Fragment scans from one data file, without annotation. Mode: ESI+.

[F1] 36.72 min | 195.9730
56.9649 999
195.9729 510
119.9423 400
55.9808 245
134.0606 179
112.0834 148
152.9026 120
93.0693 114
154.9780 107
167.0386 106
149.1055 102
150.0999 92
181.0830 85
136.0481 78
94.0671 76
149.9033 74
178.0879 71
132.9962 56
132.0782 56
65.9911 50
101.9289 36
134.0960 32
137.0502 32
67.9341 24
56.9900 24
177.9535 22
129.9954 21
77.0398 13
167.0704 12

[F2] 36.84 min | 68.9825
42.0346 999
41.0385 829
53.9385 590
41.0268 235
53.9695 19

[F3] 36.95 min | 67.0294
41.0388 999
40.0183 924
67.0296 914
65.0378 186

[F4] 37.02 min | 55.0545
53.0382 999

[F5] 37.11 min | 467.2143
291.1764 999
351.1683 383
290.1724 197
86.0965 194
352.1799 85
379.2189 74
319.1058 54
467.2167 54
321.1651 51
282.0707 49
238.0294 43
44.0208 40
423.6765 39
101.0665 37
184.0680 36
205.0649 36
164.0773 34
132.1018 33
219.0203 28
423.1140 23
76.0230 21
424.2503 20
87.0984 19
333.1082 19
188.1026 18
319.0500 18
179.1370 18
309.0719 17
132.0075 17
291.1186 17
426.1234 17
398.9782 17
449.1617 16
137.0584 16
70.0658 15
202.1107 15

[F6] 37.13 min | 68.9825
41.0388 999
42.0340 230
41.0648 25

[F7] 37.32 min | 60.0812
44.0503 999
45.0576 612
60.0814 513
42.0340 485
43.0175 249
44.0128 84
45.0198 72
44.2852 31

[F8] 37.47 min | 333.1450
205.0963 999
333.1436 342
164.0888 273
136.0744 270
163.0838 251
162.0791 231
188.0699 210
207.1084 206
206.0801 195
146.0792 188
274.1052 181
206.0998 170
44.0504 167
43.0189 167
81.0707 165
127.0593 154
147.0879 143
172.0726 138
179.1154 136
283.1056 133
131.0872 133
203.1023 130
101.0566 130
298.1302 126
273.1507 126
152.0668 120
188.0967 116
199.1218 114
72.0811 112
159.0632 112
287.1465 99
160.8955 96
155.0135 95
146.0611 94
137.0567 92
177.0971 90

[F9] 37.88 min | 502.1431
414.1181 999
310.1352 647
100.1096 639
326.1017 606
442.1042 524
57.0323 455
197.9994 394
493.1588 381
90.0903 374
86.0942 366
467.1451 354
385.0132 319
398.1353 281
73.0849 276
152.0678 263
400.4356 255
70.0640 249
357.1390 232
161.1333 231
426.1126 231
428.1759 230
149.0226 229
420.1007 222
326.1390 191
280.1778 190
129.0576 177
344.1136 169
351.9502 168
245.0461 165
380.1114 160
241.0975 155
351.1938 152
272.1117 148
415.1307 145
446.1759 142
326.1783 141

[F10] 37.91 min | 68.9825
41.1605 999
42.0350 895

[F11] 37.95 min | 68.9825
41.0390 999
42.0337 395
41.0031 146
41.0620 35
41.3526 34
68.9851 27
42.0689 13

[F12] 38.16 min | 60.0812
44.0501 999
45.0578 358
43.0175 219
60.0814 215
42.0343 144
43.0301 95
48.9442 44
45.0794 18

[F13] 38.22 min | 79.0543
51.0237 999
77.0389 987
79.0538 435
46.9880 72
51.0493 32
77.2933 15
77.3269 11

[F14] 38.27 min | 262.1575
231.1169 999
70.0664 582
205.1005 427
216.0906 374
44.0502 292
215.0818 273
191.0847 239
202.0743 199
56.9658 193
81.0353 181
146.9877 179
217.0872 175
262.1562 167
53.0392 159
230.1124 136
163.0350 118
127.8858 114
219.0395 111
227.0387 108
105.0686 84
243.9951 79
216.1981 75
143.8759 68
84.9636 58
157.8911 53
132.9934 49
161.9944 46
115.0555 39
119.8719 35
159.0735 34
211.0434 30
247.1319 30
188.1073 28
171.0993 26
171.9417 25
199.9448 25

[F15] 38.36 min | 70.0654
70.0652 999
41.0393 210
55.0416 149
55.9558 65
53.0397 56
43.0534 8

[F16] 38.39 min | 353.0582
171.0797 999
227.0142 817
268.0398 810
172.0829 55
107.0483 53
121.0998 52
335.1780 48
217.1570 43
277.0335 36
245.0230 35
307.0548 33
269.0446 33
228.0159 32
109.1010 31
148.0511 31
209.0033 31
217.9432 31
295.0040 30
270.9991 30
291.1792 29
224.0319 28
136.9305 27
51.9406 26
252.9940 26
317.2767 25
291.0656 25
90.0895 24
141.0896 24
163.0185 24
135.8882 23
147.1156 22
193.1219 22
336.0512 21
252.0858 21
132.0991 21
317.1880 21

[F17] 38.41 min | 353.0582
171.0797 999
268.0404 740
227.0141 712
172.0827 102
123.0399 57
228.0168 53
221.1116 36
165.1268 36
209.0036 35
224.0247 30
228.9921 28
89.0596 26
195.0078 24
252.9958 23
105.0659 23
269.0435 23
84.0818 22
170.9607 21
254.9992 21
143.0808 20
315.1934 20
335.0931 19
312.0246 19
108.0564 19
83.0854 17
119.0844 17
271.0014 17
181.0815 17
295.1464 17
293.0768 16
317.2126 16
309.0624 14
161.1270 14
273.0589 13
95.0596 13
335.0479 13

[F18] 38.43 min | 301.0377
211.0413 999
181.0306 330
84.9595 185
164.8704 168
171.0780 130
255.0310 124
255.1095 108
228.0234 80
226.9086 64
187.0343 64
212.9963 60
181.0983 51
56.9657 50
129.0693 48
261.0471 47
149.0914 46
212.1064 46
173.0577 45
121.0649 45
247.9996 42
55.0538 41
198.1109 41
125.0557 40
193.0834 40
208.1659 39
157.1008 37
136.0762 37
141.0830 36
199.0154 35
212.1224 34
225.1246 34
265.1552 34
139.0432 33
229.9968 32
212.0425 32
163.1072 31

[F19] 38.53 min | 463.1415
369.1106 999
433.1230 634
399.1221 606
415.1131 508
387.1217 473
417.1343 449
100.1104 348
351.0980 302
381.1098 286
401.1786 265
434.1295 202
370.1126 189
101.1132 172
203.0671 153
116.0673 130
359.1201 117
279.1707 107
203.1435 106
445.1695 102
297.0877 98
113.0200 96
371.1659 93
429.1467 93
297.1795 91
176.9473 87
400.1257 80
289.0888 77
349.1039 74
399.0715 72
97.0646 71
83.0842 70
267.0797 66
399.7581 65
431.1920 64
341.1091 64
111.0399 60

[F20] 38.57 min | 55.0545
54.9370 999
53.9384 174
54.0074 156
54.9627 25
54.9722 12

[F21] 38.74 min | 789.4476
789.4380 999
714.3942 148
753.5663 139
662.0666 135
129.0995 126
580.2361 125
778.3269 125
714.8729 117
70.0651 109
472.2727 93
725.1190 90
181.0592 90
730.7549 82
715.2708 82
757.0668 81
597.3205 80
339.2244 79
736.6179 76
300.1813 76
742.8914 74
761.5598 72
555.1768 70
620.2707 68
626.3061 66
207.1051 65
87.0986 65
619.3482 65
650.2015 63
246.1181 62
716.5614 55
775.3831 54
197.0913 51
601.6013 51
435.2621 41
470.1757 40
715.4068 38

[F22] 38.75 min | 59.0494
43.0186 999
43.0419 325
44.0264 290
59.0481 269
42.0339 174
41.0403 142
43.0662 17

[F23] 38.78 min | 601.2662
301.1523 999
301.1179 536
601.2632 218
255.1099 118
70.0655 90
299.1349 69
327.1019 66
420.2434 63
300.1510 54
358.2186 49
301.0662 47
409.1750 47
227.1695 41
411.1503 40
503.1725 40
55.0547 39
384.7321 39
557.2279 37
500.9250 35
291.1667 34
302.1208 34
483.7445 33
285.1303 32
420.0176 32
316.1238 31
531.9486 31
485.0519 31
102.0516 31
86.0946 30
301.7312 28
283.1084 27
425.1990 26
313.8711 26
574.2679 25
184.0883 23
398.8649 23

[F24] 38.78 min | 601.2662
301.1527 999
301.1169 687
601.2689 308
184.0742 78
255.1130 74
302.1185 72
267.1564 70
413.7249 55
484.2796 53
405.4548 53
457.0098 50
287.1042 45
302.1581 45
301.0686 45
295.0519 44
287.1356 41
588.8580 40
346.1357 40
273.1164 38
87.1023 37
220.0854 35
426.0382 33
285.1221 33
584.2094 33
164.9624 33
426.1174 33
72.0798 32
115.9597 32
297.0492 31
479.9957 27
567.2304 25
352.0627 24
345.8002 24
301.0301 22
405.2182 22
406.1629 20

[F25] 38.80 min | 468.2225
292.1888 999
86.0968 257
293.1931 134
353.0551 92
207.0978 40
187.0705 22
184.0686 17
70.0662 17
450.1825 17
258.0498 16
267.1562 16
276.2642 16
337.0771 15
113.0261 15
107.0578 13
100.1113 13
69.0685 12
352.0916 12
293.1396 11
335.0401 11
261.1504 11
122.0348 11
352.0546 10
292.1550 10
354.0610 10

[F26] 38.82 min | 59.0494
43.0416 999
43.0189 821
42.0351 682
41.0395 667
44.0252 606
40.7621 189
59.0475 91
44.2715 86
41.4245 54
43.0672 17

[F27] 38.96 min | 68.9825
41.0389 999
42.0350 595
43.0379 205
52.9409 190
56.9648 86
43.0512 28
42.0604 14

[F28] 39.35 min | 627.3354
627.3347 999
549.7820 620
110.0719 610
293.1602 386
277.0974 346
86.0947 336
550.7881 286
399.2568 284
508.6940 269
618.3202 244
72.0803 244
324.1426 226
158.0938 207
581.2208 196
364.1710 195
104.0526 194
619.3403 190
604.8167 183
128.0715 183
219.1494 176
266.1671 170
406.1645 158
175.1153 157
480.1652 142
567.7420 138
225.1068 137
566.1844 137
257.0074 136
301.1670 132
608.2728 127
537.1424 124
473.9448 120
581.3196 118
101.0692 114
70.0637 114

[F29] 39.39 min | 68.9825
41.0389 999
41.2507 166
42.0350 128
41.0605 29

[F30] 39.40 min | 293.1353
293.1329 999
275.1150 351
205.1031 306
189.0069 275
152.0661 228
129.9626 226
107.0858 193
205.1212 192
257.1162 185
252.0898 177
57.0321 172
146.0240 170
145.8585 163
93.0673 159
188.9055 141
189.0391 116
85.0617 112
233.0973 112
144.0927 110
126.0919 105
161.0092 101
88.0403 89
106.0661 88
129.9817 86
184.8807 82
177.1217 75
256.9208 68
177.0584 63
159.9710 55
93.9751 55
81.0681 48
109.0628 45
91.0518 36
235.0658 32
43.0192 31
57.0577 14

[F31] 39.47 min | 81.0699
53.0395 999
41.0397 685
54.0421 252
79.0533 168
62.9820 135
77.0366 79
46.9674 27
63.9220 14
41.0650 14
79.0797 13

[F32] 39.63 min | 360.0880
319.0612 999
85.0289 245
273.0553 102
242.0359 66
257.0614 60
275.0705 57
314.0590 53
320.0627 51
60.0809 42
219.0074 39
301.0530 37
204.9910 28
207.0105 26
202.0031 26
181.1579 25
125.0951 23
270.0623 23
43.0174 21
163.1467 21
251.1588 20
123.0411 18
247.0343 17
119.0512 17
149.0022 16
209.9987 16
168.9946 15
229.0331 15
332.1368 14
283.1870 13
314.0012 13
97.1004 13
109.0992 13
245.0229 12
208.0148 12
116.0674 12
97.0661 11

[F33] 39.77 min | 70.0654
70.0660 999
68.0499 168
42.0346 137
43.0541 131
44.0502 96
54.0317 45
54.9387 41

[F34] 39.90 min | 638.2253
567.1879 999
579.1877 802
597.1947 544
549.1808 329
477.1532 266
537.1719 232
463.1802 224
479.1728 198
451.1774 188
580.1931 156
568.1894 152
507.1620 143
592.1896 113
519.1663 92
598.1907 91
509.1813 71
560.1814 70
493.1870 69
630.3252 68
70.0641 65
521.1795 65
633.3152 64
429.1281 63
445.1658 61
517.4857 60
409.1682 60
434.1677 56
550.1788 55
110.0704 55
433.1625 54
505.1889 54
481.1932 54
320.1183 54
490.1596 54
329.1856 53
288.1353 51

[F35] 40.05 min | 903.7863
723.3629 999
723.0303 865
723.6954 607
591.6224 352
887.4210 343
591.9587 307
86.0957 227
724.0277 221
886.9186 214
592.2938 162
395.2295 151
887.9230 107
827.4250 99
903.7984 94
367.2259 91
621.8948 75
771.8680 75
826.6100 75
790.4073 73
791.4172 72
559.6068 71
867.9536 70
368.2292 67
887.8807 66
766.9408 57
880.2165 55
753.6458 54
804.1691 50
735.6884 49
888.4186 49
87.0979 47
790.7051 47
748.9959 45
800.3932 39
500.2284 39
838.4106 37

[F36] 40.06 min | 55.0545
53.0395 999

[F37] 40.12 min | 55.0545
54.9376 999
53.9393 263
54.9650 24

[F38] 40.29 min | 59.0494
43.0189 999
42.0338 509
44.0265 301
43.9842 251
41.0398 67
42.0554 44

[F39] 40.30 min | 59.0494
43.0174 999
59.0491 554
43.0433 492
44.0245 475
56.0491 194
56.0639 39

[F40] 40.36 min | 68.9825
41.0397 999
49.0810 329
54.0334 282
42.0351 245
41.0701 45

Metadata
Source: Homo sapiens
MS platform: 6545 Q-TOF LC/MS
Project: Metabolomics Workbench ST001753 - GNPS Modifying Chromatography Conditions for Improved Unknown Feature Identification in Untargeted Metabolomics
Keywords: GNPS
MassIVE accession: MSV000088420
